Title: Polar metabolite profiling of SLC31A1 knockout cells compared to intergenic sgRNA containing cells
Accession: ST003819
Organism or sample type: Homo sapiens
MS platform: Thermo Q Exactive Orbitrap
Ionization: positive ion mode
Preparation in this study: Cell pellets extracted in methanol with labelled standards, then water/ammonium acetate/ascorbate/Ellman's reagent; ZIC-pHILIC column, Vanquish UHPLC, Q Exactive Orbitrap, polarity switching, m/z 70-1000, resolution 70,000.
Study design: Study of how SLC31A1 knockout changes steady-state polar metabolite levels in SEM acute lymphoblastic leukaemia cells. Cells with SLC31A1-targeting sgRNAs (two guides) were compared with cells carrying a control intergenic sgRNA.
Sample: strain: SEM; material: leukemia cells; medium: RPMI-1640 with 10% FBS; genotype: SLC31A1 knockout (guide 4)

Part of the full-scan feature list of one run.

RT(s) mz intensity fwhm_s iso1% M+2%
536 292.114 4.3e5 28 - -
536 229.118 3.4e5 14 - -
536 135.102 2.6e5 18 - -
536 166.062 2.5e5 6 - -
537 258.121 1.5e6 10 - -
537 258.128 9.6e5 10 - -
537 197.056 7.5e5 13 - -
537 133.063 6.4e5 9 - -
537 290.135 3.2e5 13 - -
537 180.029 3.0e5 9 - -
537 405.209 3.0e5 10 - -
537 432.143 2.9e5 8 - -
537 168.138 2.5e5 13 - -
537 151.050 2.4e5 24 - -
538 98.984 4.1e5 6 - -
538 256.103 3.4e5 21 - -
538 484.166 2.9e5 9 - -
538 163.061 2.7e5 9 - -
538 420.113 2.4e5 29 - -
538 252.127 2.2e5 9 - -
540 666.131 1.5e6 13 30 -
540 393.102 3.2e5 25 - -
540 270.054 2.7e5 26 - -
540 428.082 2.6e5 7 - -
540 221.065 2.6e5 16 - -
541 304.113 8.3e5 11 - -
541 323.108 7.2e5 9 - -
541 374.074 4.5e5 6 - -
541 305.067 4.2e5 8 - -
541 391.134 2.8e5 17 - -
541 207.098 2.5e5 7 - -
541 237.080 2.4e5 7 - -
541 663.452 2.3e5 11 - -
542 114.055 2.1e6 15 - -
542 358.114 1.9e6 10 13 -
542 189.037 1.9e6 9 - -
542 363.070 1.0e6 9 - -
542 430.135 5.4e5 7 - -
542 384.113 4.6e5 11 - -
542 357.118 4.6e5 9 - -
